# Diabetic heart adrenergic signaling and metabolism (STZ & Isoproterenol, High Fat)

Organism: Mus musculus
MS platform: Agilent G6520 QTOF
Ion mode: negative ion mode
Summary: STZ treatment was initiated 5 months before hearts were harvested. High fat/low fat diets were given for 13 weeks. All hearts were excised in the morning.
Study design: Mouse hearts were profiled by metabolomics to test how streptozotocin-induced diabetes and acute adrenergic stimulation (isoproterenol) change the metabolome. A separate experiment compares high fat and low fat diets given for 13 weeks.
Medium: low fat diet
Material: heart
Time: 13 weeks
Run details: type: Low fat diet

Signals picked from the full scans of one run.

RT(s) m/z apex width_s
1214 254.963 3.2e3 7
1214 352.842 2.0e3 41
1215 156.926 2.5e3 48
1215 280.895 1.1e3 34
1215 360.859 1.1e3 13
1215 358.861 1.0e3 13
1215 175.936 9.5e2 40
1215 452.795 8.9e2 14
1216 220.888 1.1e3 34
1217 454.805 1.4e3 23
1218 434.827 1.9e3 11
1218 214.879 1.7e3 19
1218 376.827 1.2e3 6
1218 318.858 9.7e2 37
1219 330.866 2.5e3 13
1219 436.802 2.1e3 17
1219 158.919 1.5e3 26
1219 280.221 8.8e2 29
1220 1017.932 2.5e3 26
1220 414.827 1.6e3 18
1220 238.890 1.2e3 29
1221 336.871 3.4e3 35
1221 394.829 2.3e3 30
1221 340.863 1.1e3 19
1221 396.832 8.9e2 30
1221 693.955 8.2e2 22
1222 472.799 9.1e2 30
1223 338.867 1.7e3 22
1223 316.862 1.4e3 41
1223 178.957 1.1e3 26
1224 436.799 2.0e3 18
1224 434.817 1.9e3 5
1224 676.068 8.8e2 6
1225 178.875 1.3e3 35
1225 358.864 1.2e3 41
1226 278.849 8.2e2 25
1227 340.859 8.6e2 18
1228 258.901 1.3e3 13
1228 476.803 1.0e3 23
1228 531.251 9.2e2 52
1229 237.891 1.2e3 28
1229 514.760 9.3e2 30
1229 138.924 8.2e2 5
1230 258.905 1.4e3 7
1230 256.888 1.2e3 32
1230 315.867 1.1e3 35
1230 274.869 1.0e3 8
1232 297.854 9.4e2 29
1233 512.769 8.8e2 36
1234 274.865 1.3e3 41
1234 298.856 1.0e3 27
1235 434.802 2.4e3 19
1235 214.880 1.3e3 15
1235 200.935 1.1e3 42
1235 158.926 1.1e3 16
1236 338.872 1.6e3 40
1237 232.902 3.5e3 4
1237 356.831 2.6e3 15
1237 376.823 1.3e3 25
1237 196.900 1.0e3 8
1238 330.875 2.1e3 12
1238 134.914 8.8e2 28
1238 340.865 8.5e2 17
1239 392.841 1.5e3 34
1239 136.927 1.3e3 11
1239 295.868 9.2e2 12
1241 396.838 8.9e2 8
1241 138.930 8.3e2 16
1242 938.967 8.6e2 23
1242 291.017 8.3e2 18
1242 510.774 8.1e2 10
1243 214.920 9.4e2 7
1244 152.918 1.4e3 24
1244 260.897 1.0e3 48
1245 372.839 3.9e3 28
1245 276.873 1.4e3 4
1245 476.808 1.2e3 15
1245 253.909 9.1e2 10
1245 201.011 8.5e2 24
1246 295.865 1.2e3 9
1246 398.836 1.1e3 28
1247 154.934 4.4e3 43
1247 330.881 2.3e3 18
1247 354.833 1.4e3 22
1248 373.840 9.9e2 23
1248 449.270 8.6e2 40
1249 390.850 2.9e3 25
1250 235.901 1.9e3 32
1250 432.805 1.9e3 27
1250 336.878 1.9e3 7
1250 283.249 1.7e3 67
1252 196.902 1.1e3 5
1253 262.992 3.4e3 38
1253 384.948 1.2e3 17
1254 256.882 1.0e3 19
1254 350.845 1.0e3 32
1255 156.932 1.3e3 29
1255 358.077 8.7e2 29
1257 257.911 8.2e2 19
1258 214.900 1.2e3 7
1259 195.893 9.2e2 25
1261 396.845 1.5e3 32
1261 332.845 1.0e3 25
1263 138.933 9.2e2 14
1265 134.886 1.3e3 40
1265 461.252 1.2e3 40
1265 274.871 1.0e3 8
1266 259.906 8.7e2 41
1267 112.929 1.3e3 9
1268 580.022 1.7e3 35
1268 487.260 1.2e3 30
1269 337.881 9.1e2 56
1270 214.903 1.9e3 24
1270 312.887 1.6e3 20
1271 364.873 1.8e3 20
1271 155.937 8.4e2 53
1272 476.073 2.6e3 10
1272 310.886 1.9e3 21
1272 366.871 9.3e2 9
1272 489.254 8.4e2 34
1273 288.896 3.9e3 21
1274 292.876 3.8e3 20
1274 233.912 3.5e3 23
1274 210.919 2.2e3 21
1274 287.900 1.1e3 6
1275 136.928 2.6e3 40
1275 336.882 2.4e3 28
1275 287.897 1.6e3 23
1276 335.885 8.1e2 23
1277 358.105 1.4e3 6
1278 509.071 2.3e3 7
1278 259.007 1.3e3 27
1278 261.056 1.1e3 11
1279 247.040 1.6e3 8
1279 159.882 1.1e3 11
1279 421.986 9.3e2 7
1280 195.894 4.2e3 8
1280 384.015 4.1e3 10
1280 273.869 3.5e3 7
1280 116.924 3.4e3 8
1280 350.844 2.8e3 8
1280 196.894 2.4e3 23
1280 274.867 2.2e3 22
1280 399.988 1.4e3 11
1280 192.898 1.2e3 9
1280 177.884 1.2e3 8
1281 136.883 2.0e3 11
1281 440.008 1.3e3 14
1281 419.990 1.1e3 8
1282 747.295 1.8e3 12
1283 732.051 2.7e3 14
1283 466.972 2.5e3 36
1283 445.996 1.2e3 24
1284 524.923 1.4e3 6
1285 262.992 2.1e3 29
1285 192.979 1.6e3 35
1285 1058.106 1.4e3 15
1286 385.980 2.1e3 36
1286 748.025 1.3e3 9
1286 388.979 1.2e3 40
1287 737.013 1.5e3 26
1287 705.104 1.3e3 20
1288 96.963 1.8e3 27
1288 563.942 1.7e3 11
1288 1082.053 1.2e3 21
1288 312.880 8.7e2 8
1289 504.969 4.0e3 26
1289 435.044 1.1e3 23
1289 720.013 8.4e2 9
1290 150.970 2.2e3 30
1290 1045.100 1.9e3 23
1290 1067.064 1.7e3 22
1290 422.946 1.0e3 35
1290 482.950 9.7e2 29
1291 1087.058 1.9e3 28
1291 1103.030 1.4e3 24
1291 570.922 8.3e2 17
1292 577.034 3.2e3 24
1292 703.046 2.0e3 27
1292 283.250 1.7e3 45
1292 420.950 1.6e3 36
1292 588.934 1.3e3 23
1293 755.009 4.4e3 29
1293 1066.078 2.9e3 24
1293 563.937 1.8e3 25
1293 432.984 1.5e3 32
1293 582.946 1.2e3 27
1293 776.994 1.2e3 34
1293 735.013 1.1e3 25
1293 358.076 1.0e3 21
1293 451.996 9.9e2 29
1293 906.076 8.8e2 34
1293 796.979 8.3e2 28
1294 528.968 1.6e3 34
1294 442.934 1.3e3 38
1295 426.984 3.1e3 21
1295 1081.051 2.6e3 25
1295 484.961 1.5e3 24
1296 739.021 3.9e3 31
1296 450.994 3.6e3 35
